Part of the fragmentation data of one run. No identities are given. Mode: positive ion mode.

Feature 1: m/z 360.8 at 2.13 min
135.4 3
159.3 6
159.6 5
161.0 5
217.0 5
225.3 7
227.0 100
227.3 22
233.0 20
235.0 4
242.9 9
248.1 4
262.3 4
263.9 6
268.2 11
301.0 5
313.1 5
341.2 20
341.5 4
344.3 8
345.3 17
353.0 9

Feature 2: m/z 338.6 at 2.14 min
135.5 5
163.4 5
177.4 4
205.3 5
212.4 3
219.3 4
233.4 3
240.3 4
248.3 2
254.4 5
261.3 2
268.4 4
282.4 3
303.4 85
303.6 15
304.4 18
304.7 3
305.3 2
320.4 1
321.4 100
321.6 21
322.4 19

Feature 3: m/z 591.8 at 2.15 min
227.1 16
299.3 59
321.3 100
324.3 17
327.3 29
349.4 48
456.8 20
498.8 16
522.8 66
524.8 19
526.2 18
530.2 17
545.3 22
546.9 16
570.0 17
570.5 31
572.5 16
573.5 19
574.6 23
578.3 38
579.0 21
589.5 53

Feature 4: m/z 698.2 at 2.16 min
360.4 100
360.6 18
361.3 24
361.6 6
362.4 1
559.6 2
630.8 1
669.5 1
670.0 1
670.5 1
675.9 1
686.1 1

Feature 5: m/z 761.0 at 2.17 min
480.4 100
480.7 19
481.4 25
482.4 10
498.4 26
499.4 8
556.8 9
591.7 9
622.8 12
624.9 27
626.8 8
633.6 15
671.6 8
673.6 12
674.6 8
690.7 18
691.7 13
692.8 38
693.0 12
693.7 17
747.2 8
749.6 11

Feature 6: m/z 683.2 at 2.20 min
342.9 7
344.9 9
352.9 11
370.4 7
410.9 35
412.9 16
420.9 43
422.9 11
430.9 12
478.9 16
480.9 7
488.8 15
546.8 90
547.1 6
547.9 7
548.8 30
556.9 18
614.8 100
615.6 19
616.8 17
666.4 8
681.6 9

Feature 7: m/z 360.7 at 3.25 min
224.9 5
226.9 100
233.1 2
249.2 3
290.0 6
291.0 6
321.2 4
323.3 32
325.4 33
333.3 14
341.5 32
344.0 23

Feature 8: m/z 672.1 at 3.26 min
335.2 18
342.9 17
352.9 18
400.8 17
410.9 100
420.9 18
468.8 20
479.0 17
510.9 14
536.8 57
537.1 18
546.8 20
551.5 27
604.7 72
605.0 18
624.8 16
640.8 17
647.7 15
648.6 27
651.4 27
656.6 13
670.0 28

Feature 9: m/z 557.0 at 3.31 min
217.1 3
218.9 3
227.1 8
352.9 27
353.9 1
354.9 8
360.6 1
362.9 6
363.2 2
419.9 2
420.9 100
421.2 9
421.9 9
422.9 23
423.1 2
429.9 3
430.9 26
431.8 1
488.8 19
489.0 2
489.8 2
490.9 4

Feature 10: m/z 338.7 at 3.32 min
135.5 7
149.8 4
184.4 6
191.3 4
201.1 4
205.4 7
207.4 4
219.2 5
233.3 5
240.3 6
254.2 5
268.3 5
280.8 4
292.1 4
303.4 84
303.7 13
304.3 10
320.2 4
321.4 100
321.7 10
322.3 9
328.6 5

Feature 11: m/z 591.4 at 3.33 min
227.1 37
321.3 54
328.3 27
362.9 25
430.8 33
454.9 40
456.8 40
482.3 23
513.2 34
521.9 23
522.8 100
524.0 42
524.8 93
526.3 32
543.9 31
544.8 22
545.4 58
546.8 21
557.8 27
564.4 38
568.7 39
575.3 56

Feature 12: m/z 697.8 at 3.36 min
360.4 100
360.7 11
361.4 21
361.6 3
424.8 2
436.8 2
559.8 4
560.9 2
562.7 5
627.8 2
628.8 7
629.1 2
630.9 2
641.6 5
649.6 2
669.5 4
672.9 2
673.3 2
678.0 2
678.5 2
682.6 3
688.6 2

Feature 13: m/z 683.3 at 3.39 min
342.9 12
344.9 9
352.9 19
410.8 22
412.9 22
420.9 33
422.8 14
430.9 10
478.8 20
480.8 19
488.8 15
546.8 100
547.0 7
547.7 14
548.8 41
556.8 26
557.8 7
614.8 96
615.7 17
616.7 39
667.3 8
673.0 17

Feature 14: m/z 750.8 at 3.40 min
339.2 31
412.8 29
413.3 77
488.8 30
537.6 100
546.8 22
612.3 22
614.8 54
616.9 22
624.7 24
653.4 27
680.9 22
682.8 94
683.1 23
703.7 24
705.2 28
709.1 29
725.8 24
727.3 34
731.6 27
732.4 29
741.1 27

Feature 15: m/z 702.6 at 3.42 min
428.8 25
430.9 30
498.9 23
559.5 63
563.6 53
563.8 22
564.8 27
566.8 100
584.6 27
605.5 21
610.2 28
611.2 52
612.3 36
634.7 34
655.2 22
657.5 69
664.9 36
682.7 27
683.5 24
684.5 21
685.4 33
686.2 39

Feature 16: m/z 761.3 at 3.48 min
427.3 13
480.3 100
480.6 10
481.4 34
498.4 18
515.2 11
551.6 11
562.1 12
646.3 11
672.4 13
673.7 9
692.8 19
693.5 9
703.6 9
714.7 14
715.2 14
716.4 13
722.9 20
746.8 14
750.5 19
751.4 28
759.5 12

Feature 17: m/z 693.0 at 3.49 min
520.6 7
537.6 19
550.6 23
551.6 100
551.8 12
552.5 25
552.8 9
554.9 6
610.8 6
632.8 12
636.4 7
645.4 12
646.5 14
657.3 6
659.5 7
662.6 9
665.6 10
673.0 7
673.6 11
674.4 7
675.6 14
683.0 15

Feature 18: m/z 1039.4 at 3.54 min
315.1 53
501.4 74
656.1 51
682.6 45
685.5 66
794.6 44
847.5 45
887.8 45
899.0 68
905.6 44
926.4 87
929.0 61
931.6 100
952.3 48
952.8 43
966.3 77
970.9 45
975.3 51
984.5 48
1006.4 59
1021.1 59
1022.3 96

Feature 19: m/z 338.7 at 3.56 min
116.1 5
151.0 6
167.4 5
184.4 5
194.0 6
211.3 5
219.3 7
221.4 6
226.3 6
254.3 8
263.2 6
282.3 6
302.7 7
303.4 87
303.7 20
304.3 24
315.7 7
316.9 9
319.0 11
321.3 100
321.6 6
322.4 21

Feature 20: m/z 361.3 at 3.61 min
227.1 100
245.1 55
263.1 48
283.9 30
293.1 30
298.3 29
299.9 29
315.9 30
319.9 56
321.8 31
324.8 40
325.7 35
328.8 54
334.0 43
338.9 36
341.0 45
341.9 49
343.9 87
345.0 37
347.9 55
351.6 43
352.6 35

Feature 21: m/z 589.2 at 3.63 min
346.3 34
425.2 39
445.3 39
471.1 48
487.1 56
509.4 58
515.9 49
532.6 70
536.8 51
542.7 77
543.6 74
545.4 57
547.4 37
553.9 96
555.1 46
556.5 33
559.3 36
562.5 44
565.6 58
569.6 100
575.4 90
578.4 74

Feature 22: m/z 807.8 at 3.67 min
329.1 31
451.9 86
691.1 49
700.5 44
705.4 27
759.4 40
769.5 35
770.5 39
771.5 59
773.4 43
774.1 43
776.3 39
777.9 34
783.3 58
785.5 100
787.4 33
788.8 42
789.5 45
790.3 73
797.3 28
799.0 58
800.1 59

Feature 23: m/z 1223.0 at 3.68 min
716.0 2
878.1 15
879.1 3
1040.1 47
1040.4 3
1222.9 100
1223.2 53

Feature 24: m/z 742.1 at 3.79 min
256.0 35
267.1 55
284.0 34
299.1 85
308.0 42
325.0 57
345.0 48
429.1 67
503.1 100
504.1 85
618.8 67
621.9 48
624.6 33
649.4 42
666.1 44
677.3 48
688.4 61
691.1 33
704.5 43
722.7 43
723.7 35
724.4 39

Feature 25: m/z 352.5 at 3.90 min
145.5 4
203.3 5
217.2 5
232.4 6
259.3 5
273.2 4
277.3 5
287.4 5
291.0 4
310.9 7
329.3 100
329.5 10
330.4 48
330.8 5
332.4 7
333.1 8
333.3 5
333.8 7
334.7 12
335.4 6
341.1 4
352.6 8

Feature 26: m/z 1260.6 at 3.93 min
820.5 28
879.1 79
912.6 10
1008.4 58
1067.3 41
1072.4 17
1079.4 62
1170.1 12
1170.9 33
1196.4 54
1203.4 77
1211.5 26
1212.1 38
1214.1 10
1220.3 12
1222.1 28
1223.9 50
1225.0 19
1231.9 9
1242.3 28
1257.0 12
1258.1 100

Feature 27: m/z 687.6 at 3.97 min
348.9 47
385.1 37
595.1 41
596.8 44
628.5 67
630.5 23
632.6 31
633.6 34
639.4 30
644.4 69
649.9 22
650.6 44
651.5 31
652.6 27
653.9 92
658.8 50
663.3 29
668.5 37
670.5 35
672.3 100
678.1 30
678.8 32

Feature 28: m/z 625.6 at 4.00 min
351.1 48
433.9 27
443.8 28
496.8 30
511.5 83
531.1 62
543.7 39
545.1 32
570.3 33
573.5 31
578.6 26
580.6 50
584.5 75
587.7 30
589.6 100
590.6 73
591.6 32
595.0 27
606.7 81
608.7 49
609.6 40
617.4 66

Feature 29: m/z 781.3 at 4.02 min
436.9 34
583.0 39
586.8 34
632.9 44
644.5 38
660.5 80
662.5 42
664.6 64
666.6 38
672.9 31
710.4 32
722.3 39
739.0 46
743.6 38
744.4 71
745.6 39
753.1 47
761.0 30
764.6 50
770.8 100
771.4 81
772.1 92

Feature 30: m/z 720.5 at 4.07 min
301.8 18
604.4 18
614.9 25
635.3 40
640.3 30
644.4 46
651.6 25
667.1 46
680.5 49
682.7 41
683.6 35
684.7 23
685.0 19
685.6 29
686.0 20
689.4 18
695.9 20
700.5 18
702.5 30
703.0 20
704.5 100
705.5 66

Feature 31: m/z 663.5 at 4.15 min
339.4 20
495.2 72
495.6 21
496.3 45
497.1 8
537.6 12
551.4 100
551.6 8
552.4 48
553.5 9
569.1 7
607.4 88
607.8 29
608.4 38
609.7 9
625.6 24
628.8 7
641.5 10
644.5 9
645.6 9
646.6 7
647.1 13

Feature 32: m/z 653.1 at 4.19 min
288.9 24
355.1 28
429.1 28
489.0 19
512.0 24
536.8 20
569.3 31
600.4 23
607.6 30
611.5 21
615.8 30
616.6 18
617.4 39
619.7 23
623.5 19
632.6 100
633.5 19
634.3 30
634.6 27
635.6 38
636.6 26
639.3 36

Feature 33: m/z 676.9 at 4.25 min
423.0 58
490.6 31
525.5 61
551.8 38
581.8 41
592.3 42
597.7 42
600.8 43
606.3 49
613.1 27
623.3 32
624.8 61
631.7 57
638.4 48
639.4 36
648.5 26
657.7 46
658.7 53
659.3 39
664.0 37
665.1 100
668.1 98

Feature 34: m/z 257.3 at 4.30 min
116.6 25
135.4 48
185.2 63
194.3 42
195.3 35
208.2 28
210.3 26
212.3 27
220.2 43
221.2 62
221.8 55
228.0 55
232.1 47
233.8 31
234.3 27
235.9 31
238.0 100
238.3 31
239.0 72
239.3 31
239.9 62
241.2 70

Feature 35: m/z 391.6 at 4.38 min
149.3 100
149.5 14
167.2 28
253.6 18
261.2 16
279.2 32
279.4 26
293.1 18
344.0 31
346.5 17
350.7 16
352.8 16
354.8 26
355.1 21
363.4 17
365.9 30
368.0 18
372.6 25
374.0 26
374.7 27
376.0 15
380.2 27

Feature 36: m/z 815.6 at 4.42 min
269.1 20
285.1 15
299.0 23
355.1 100
356.1 14
359.1 14
503.1 19
600.9 12
601.4 11
696.9 11
734.8 14
752.1 10
759.6 22
769.8 10
777.5 14
778.6 14
795.5 12
795.9 17
796.6 17
799.4 17
803.0 16
807.1 17

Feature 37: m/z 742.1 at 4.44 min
266.9 19
299.1 50
414.9 37
429.2 100
430.0 24
445.1 25
503.1 99
504.1 48
505.1 22
580.1 27
588.8 17
613.9 17
651.9 24
655.6 22
667.3 16
684.6 22
687.6 38
697.6 17
722.6 19
726.1 32
729.0 19
740.5 23

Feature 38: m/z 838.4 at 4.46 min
486.3 23
543.4 44
606.9 67
679.3 100
700.3 28
719.8 32
733.9 27
739.6 36
749.6 25
762.6 29
766.8 65
772.4 34
779.1 57
790.5 52
792.6 43
801.4 34
801.8 32
804.6 29
815.5 89
816.6 51
818.5 49
822.0 24

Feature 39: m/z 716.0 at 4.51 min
474.3 29
515.8 75
545.9 42
637.5 30
639.8 34
641.8 38
642.8 35
652.9 32
656.5 36
659.8 41
670.5 36
671.3 29
672.6 100
673.7 46
674.0 33
678.0 46
678.5 28
679.4 43
690.3 30
693.7 48
695.0 31
700.8 55

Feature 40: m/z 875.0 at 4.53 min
299.1 35
355.1 26
415.0 31
429.0 100
515.0 26
761.1 44
762.9 58
770.8 28
781.8 55
786.8 30
788.3 34
819.9 72
828.8 27
830.5 34
832.0 43
833.5 58
836.7 51
837.3 29
839.7 88
843.9 37
857.6 74
858.4 78

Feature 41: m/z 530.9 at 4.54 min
343.4 29
377.1 43
431.1 46
444.4 32
452.0 81
470.3 49
478.0 57
483.1 100
486.5 28
487.3 42
489.8 35
493.7 70
494.6 49
498.4 94
502.4 36
508.1 50
508.8 48
511.2 49
511.6 49
513.6 29
515.1 97
520.2 98

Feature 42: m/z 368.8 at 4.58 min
223.4 33
238.3 48
250.1 34
255.0 45
279.0 47
285.3 39
295.0 31
311.1 75
314.1 39
317.8 47
319.9 73
326.0 69
330.2 100
331.5 49
334.1 74
346.5 37
349.4 63
350.0 93
352.5 63
353.4 80
358.2 35
359.9 32

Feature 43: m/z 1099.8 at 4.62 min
505.1 13
863.1 12
873.8 4
892.1 35
947.9 25
964.6 15
987.1 1
1003.4 71
1012.4 7
1021.0 100
1031.0 18
1044.5 23
1056.2 13
1059.5 27
1060.3 18
1066.0 9
1080.4 2
1093.1 2

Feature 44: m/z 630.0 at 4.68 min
423.9 22
440.3 23
499.9 39
509.9 34
523.9 77
524.5 44
533.1 30
533.8 32
569.0 21
577.1 25
583.3 25
594.9 21
596.3 30
606.5 33
607.7 23
611.4 61
612.9 58
613.6 27
617.4 33
619.0 42
619.5 100
627.5 51

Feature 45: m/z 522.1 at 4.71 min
303.5 37
312.3 28
388.8 37
407.9 39
410.8 28
415.1 53
423.1 29
447.9 30
459.5 51
461.8 64
466.1 41
476.7 30
479.9 67
483.7 29
485.8 53
486.9 88
494.5 59
497.6 100
500.0 29
502.8 79
503.7 79
505.5 47

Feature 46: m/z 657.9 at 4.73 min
218.1 74
433.0 40
457.1 39
465.4 45
517.9 55
530.3 65
537.1 40
547.9 48
558.9 45
561.0 50
568.1 68
573.7 39
577.6 38
586.5 45
610.8 49
619.5 65
620.6 69
622.0 47
630.7 100
636.7 93
638.5 74
649.1 43

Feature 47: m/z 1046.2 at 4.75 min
618.6 46
679.0 41
683.4 20
742.9 17
782.4 17
800.8 4
888.9 67
921.1 14
933.6 5
938.6 49
961.8 29
985.3 100
985.9 71
987.3 62
988.9 8
1007.4 24
1010.0 33
1010.8 27
1025.4 38
1027.8 20

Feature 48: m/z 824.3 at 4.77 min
297.5 33
573.8 44
576.1 38
654.8 42
655.2 49
672.6 33
682.7 41
722.1 51
733.4 57
734.3 34
737.1 58
737.7 53
740.8 36
749.9 51
751.5 32
774.9 62
787.6 100
788.8 33
801.1 37
802.0 41
804.6 80
805.0 58

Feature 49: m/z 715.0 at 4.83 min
453.3 44
568.8 35
577.9 38
594.5 47
622.8 44
624.8 42
647.7 74
649.8 55
653.0 78
655.5 54
656.8 36
667.5 100
673.3 46
674.3 84
678.7 75
683.9 55
684.9 48
685.3 41
692.5 45
696.5 71
698.3 98
699.3 36

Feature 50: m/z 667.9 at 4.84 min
247.3 20
359.0 40
408.0 19
429.0 100
430.1 92
431.2 27
445.3 32
449.8 23
564.1 27
570.9 27
571.9 34
578.0 24
596.3 32
599.3 23
605.5 21
608.8 35
614.3 20
628.8 34
630.6 22
636.4 19
649.8 24
657.7 45

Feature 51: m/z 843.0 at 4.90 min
509.8 45
606.9 50
632.1 57
671.0 76
672.9 39
742.8 33
757.8 100
759.5 40
764.8 44
767.9 85
771.9 32
781.7 31
787.1 45
794.5 55
795.3 45
797.0 34
806.0 44
810.3 36
811.8 38
821.4 48
822.5 46
842.9 48

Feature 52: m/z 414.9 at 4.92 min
215.0 12
285.4 14
299.3 12
302.6 19
317.0 12
325.3 11
334.9 10
370.3 19
374.8 12
376.8 18
377.2 11
381.2 18
392.0 14
395.5 100
395.7 24
396.3 13
397.3 23
397.7 12
399.0 10
400.3 10
401.4 16
405.3 20

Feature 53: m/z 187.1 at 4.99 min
112.5 12
115.3 15
119.5 8
125.2 4
127.6 57
127.8 8
129.2 5
136.2 55
140.5 4
143.3 25
145.3 8
146.2 27
156.5 8
159.2 27
164.2 100
168.3 9
169.3 68
169.6 4
170.1 11
171.5 6
181.9 6
186.9 4

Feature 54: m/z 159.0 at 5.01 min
107.5 3
108.4 1
115.3 3
119.5 2
123.4 3
129.5 2
131.5 2
136.2 1
140.2 18
140.6 4
141.5 3
142.3 100
142.7 3
143.3 8
152.9 3
158.8 5
159.3 1

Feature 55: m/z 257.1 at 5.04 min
103.6 12
117.4 30
119.6 12
127.3 18
169.3 15
197.2 14
199.3 27
201.3 16
212.2 23
220.1 16
221.4 16
235.0 16
238.1 28
239.2 100
240.1 53
241.0 30
242.0 16
245.1 17
247.0 21
247.8 12
248.9 29
257.1 16

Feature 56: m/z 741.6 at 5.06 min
283.0 37
299.1 67
300.1 17
304.8 17
359.0 29
429.1 84
503.1 100
585.4 24
650.3 25
661.9 24
668.6 20
694.6 22
695.5 18
698.6 21
700.5 18
701.6 18
703.7 23
706.8 43
708.2 23
722.8 33
723.7 31
724.5 18

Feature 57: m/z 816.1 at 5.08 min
270.0 10
299.1 22
300.1 10
345.0 9
355.1 100
355.3 15
356.1 11
359.0 10
429.2 10
580.6 8
640.9 10
663.9 8
687.0 7
728.8 8
750.4 8
751.0 8
751.5 8
755.6 9
779.1 8
779.6 12
797.0 12
799.1 9

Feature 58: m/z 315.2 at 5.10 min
103.6 26
147.6 32
149.3 27
185.3 31
199.2 73
203.4 24
213.4 39
216.9 79
222.3 27
227.3 55
234.8 36
258.1 52
272.0 29
284.0 60
285.0 40
296.1 100
297.1 37
298.0 83
299.1 31
300.4 25
306.4 93
307.0 36

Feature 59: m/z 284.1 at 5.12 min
135.5 11
160.6 16
173.1 21
185.4 16
199.3 20
205.4 14
212.9 14
215.4 12
239.5 24
240.1 24
242.0 11
243.0 14
243.6 14
245.0 11
247.3 38
257.1 19
265.3 100
265.5 17
266.3 25
266.9 29
268.0 31
268.9 19

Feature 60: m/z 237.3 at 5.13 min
169.3 8
174.3 7
178.2 6
179.3 25
180.4 9
191.0 9
193.2 8
195.2 8
196.1 24
196.3 8
201.0 23
208.4 15
214.0 100
215.1 14
216.1 11
218.2 11
219.1 47
220.2 12
221.4 11
222.0 13
225.8 20
237.0 8

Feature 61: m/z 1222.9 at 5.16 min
715.8 3
737.0 2
878.1 11
1040.1 38
1040.3 4
1223.0 100
1223.2 29

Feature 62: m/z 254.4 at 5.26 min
136.1 7
139.6 5
141.7 5
167.2 6
168.4 5
169.5 7
194.3 41
195.3 44
196.3 9
212.5 10
214.0 6
219.2 4
227.1 10
230.4 6
233.1 6
235.3 10
236.1 14
237.0 100
237.3 15
238.0 32
246.1 5
248.4 4

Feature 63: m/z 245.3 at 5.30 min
114.3 48
140.6 18
145.3 42
182.1 17
185.2 42
186.1 48
199.4 27
201.1 30
202.1 23
206.4 19
210.0 27
213.8 28
216.2 30
217.2 38
224.1 24
226.1 48
227.2 100
228.2 92
229.3 19
230.1 15
234.6 27
245.0 36

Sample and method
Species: Actinobacteria
MS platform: amaZon ETD
Preparation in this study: 1 L cultures in IPS-2 medium extracted with EtOAc or BuOH; 100 ug analysed by LC-MS/MS on amaZon ETD ion trap.
Study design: Extracts of marine actinomycete strains from a culture library were grown in IPS-2 medium and extracted with ethyl acetate or butanol for metabolomic profiling. The design compares strains and extraction solvents, with no replicates.
Sample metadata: strain: CNQ796; medium: IPS-2; method: amaZon ETD ion trap; extract: butanol
Project: actinomycete CNQ796, CNQ027, CNP993, CNP994, CNT335, CNX449, CNX657 extracts
